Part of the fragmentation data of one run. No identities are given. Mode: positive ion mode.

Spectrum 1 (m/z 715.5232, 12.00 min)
m/z 713.515 (I 284)
m/z 715.521 (I 1000)

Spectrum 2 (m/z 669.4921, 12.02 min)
m/z 669.489 (I 1000)

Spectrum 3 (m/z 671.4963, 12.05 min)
m/z 670.492 (I 1000)
m/z 671.494 (I 927)

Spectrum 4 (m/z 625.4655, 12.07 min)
m/z 625.462 (I 1000)

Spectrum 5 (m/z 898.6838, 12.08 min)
m/z 227.200 (I 964)
m/z 241.215 (I 1000)

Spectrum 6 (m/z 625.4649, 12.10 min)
m/z 625.462 (I 1000)

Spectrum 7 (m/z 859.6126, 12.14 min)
m/z 97.635 (I 81)
m/z 196.649 (I 83)
m/z 669.464 (I 80)
m/z 857.599 (I 390)
m/z 859.607 (I 1000)

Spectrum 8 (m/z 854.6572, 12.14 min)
m/z 227.200 (I 1000)
m/z 241.215 (I 976)
m/z 561.692 (I 21)

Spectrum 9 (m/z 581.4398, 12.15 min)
m/z 581.437 (I 1000)

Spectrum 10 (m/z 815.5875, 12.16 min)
m/z 615.403 (I 15)
m/z 616.402 (I 10)
m/z 815.582 (I 1000)

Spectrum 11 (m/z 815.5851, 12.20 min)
m/z 68.003 (I 28)
m/z 70.887 (I 34)
m/z 75.930 (I 29)
m/z 84.997 (I 26)
m/z 110.148 (I 25)
m/z 125.913 (I 34)
m/z 144.142 (I 30)
m/z 152.945 (I 29)
m/z 161.807 (I 30)
m/z 209.970 (I 28)
m/z 362.055 (I 29)
m/z 455.191 (I 31)
m/z 456.987 (I 30)
m/z 482.955 (I 30)
m/z 484.376 (I 28)
m/z 615.397 (I 90)
m/z 616.409 (I 148)
m/z 617.403 (I 50)
m/z 754.797 (I 34)
m/z 758.723 (I 32)
m/z 813.567 (I 320)
m/z 815.581 (I 1000)

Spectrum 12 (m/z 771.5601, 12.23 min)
m/z 104.107 (I 9)
m/z 571.378 (I 15)
m/z 572.383 (I 7)
m/z 771.556 (I 1000)

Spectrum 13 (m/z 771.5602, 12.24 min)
m/z 104.106 (I 9)
m/z 571.378 (I 19)
m/z 572.385 (I 14)
m/z 771.556 (I 1000)

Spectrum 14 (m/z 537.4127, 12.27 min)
m/z 537.411 (I 1000)

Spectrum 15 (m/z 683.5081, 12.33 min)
m/z 483.327 (I 25)
m/z 484.330 (I 7)
m/z 683.505 (I 1000)

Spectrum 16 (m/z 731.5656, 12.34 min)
m/z 730.543 (I 148)
m/z 731.562 (I 1000)

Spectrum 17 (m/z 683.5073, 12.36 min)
m/z 483.328 (I 10)
m/z 683.505 (I 1000)

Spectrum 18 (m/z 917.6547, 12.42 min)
m/z 59.992 (I 10)
m/z 98.021 (I 12)
m/z 131.982 (I 10)
m/z 177.879 (I 13)
m/z 289.765 (I 10)
m/z 361.394 (I 11)
m/z 362.257 (I 11)
m/z 696.692 (I 10)
m/z 917.649 (I 1000)

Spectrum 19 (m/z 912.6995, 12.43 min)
m/z 89.059 (I 27)
m/z 133.085 (I 27)
m/z 199.169 (I 76)
m/z 227.200 (I 1000)
m/z 241.215 (I 119)
m/z 255.231 (I 963)
m/z 283.262 (I 95)

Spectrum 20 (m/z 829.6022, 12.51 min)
m/z 629.415 (I 7)
m/z 829.598 (I 1000)

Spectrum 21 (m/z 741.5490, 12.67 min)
m/z 541.367 (I 5)
m/z 741.545 (I 1000)

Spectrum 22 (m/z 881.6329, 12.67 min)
m/z 70.076 (I 5)
m/z 75.098 (I 6)
m/z 98.085 (I 7)
m/z 135.082 (I 7)
m/z 155.148 (I 6)
m/z 165.169 (I 7)
m/z 166.116 (I 6)
m/z 227.200 (I 10)
m/z 288.004 (I 7)
m/z 368.879 (I 7)
m/z 410.339 (I 6)
m/z 411.245 (I 6)
m/z 504.654 (I 6)
m/z 534.920 (I 7)
m/z 551.504 (I 6)
m/z 602.636 (I 7)
m/z 881.628 (I 1000)

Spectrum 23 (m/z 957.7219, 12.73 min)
m/z 76.905 (I 14)
m/z 76.909 (I 14)
m/z 81.033 (I 13)
m/z 87.071 (I 13)
m/z 103.891 (I 13)
m/z 233.900 (I 13)
m/z 340.695 (I 15)
m/z 359.392 (I 12)
m/z 378.707 (I 14)
m/z 437.516 (I 12)
m/z 450.082 (I 14)
m/z 456.930 (I 15)
m/z 464.091 (I 14)
m/z 529.815 (I 13)
m/z 537.364 (I 14)
m/z 657.451 (I 316)
m/z 658.452 (I 139)
m/z 704.311 (I 14)
m/z 728.523 (I 13)
m/z 942.105 (I 14)
m/z 949.319 (I 16)
m/z 957.716 (I 1000)

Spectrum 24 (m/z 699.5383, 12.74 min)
m/z 669.470 (I 14)
m/z 699.533 (I 1000)

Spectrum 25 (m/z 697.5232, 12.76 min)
m/z 497.344 (I 6)
m/z 697.520 (I 1000)

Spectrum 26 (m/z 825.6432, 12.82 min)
m/z 215.827 (I 29)
m/z 525.374 (I 1000)
m/z 526.378 (I 226)

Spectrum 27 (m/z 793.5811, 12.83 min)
m/z 53.932 (I 6)
m/z 60.892 (I 5)
m/z 78.908 (I 6)
m/z 85.937 (I 6)
m/z 116.897 (I 8)
m/z 124.020 (I 7)
m/z 188.181 (I 7)
m/z 198.973 (I 9)
m/z 274.937 (I 8)
m/z 277.169 (I 6)
m/z 497.340 (I 19)
m/z 498.345 (I 33)
m/z 553.827 (I 7)
m/z 585.216 (I 7)
m/z 741.922 (I 10)
m/z 793.577 (I 1000)

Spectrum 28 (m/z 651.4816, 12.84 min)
m/z 227.200 (I 254)
m/z 228.203 (I 53)
m/z 262.009 (I 7)
m/z 323.254 (I 12)
m/z 324.257 (I 10)
m/z 372.733 (I 5)
m/z 548.281 (I 5)
m/z 651.478 (I 1000)

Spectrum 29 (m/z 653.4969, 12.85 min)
m/z 653.494 (I 1000)

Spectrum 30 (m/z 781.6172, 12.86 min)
m/z 53.077 (I 27)
m/z 55.945 (I 29)
m/z 59.994 (I 27)
m/z 65.953 (I 31)
m/z 69.021 (I 25)
m/z 227.199 (I 120)
m/z 249.002 (I 32)
m/z 285.241 (I 61)
m/z 286.027 (I 32)
m/z 307.224 (I 30)
m/z 309.280 (I 35)
m/z 325.234 (I 204)
m/z 345.201 (I 177)
m/z 359.120 (I 33)
m/z 392.871 (I 36)
m/z 481.348 (I 1000)
m/z 482.349 (I 51)
m/z 497.955 (I 30)
m/z 555.399 (I 817)
m/z 604.789 (I 33)
m/z 720.880 (I 30)
m/z 752.233 (I 38)

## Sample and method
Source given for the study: environmental samples
MS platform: LTQ Orbitrap Elite
This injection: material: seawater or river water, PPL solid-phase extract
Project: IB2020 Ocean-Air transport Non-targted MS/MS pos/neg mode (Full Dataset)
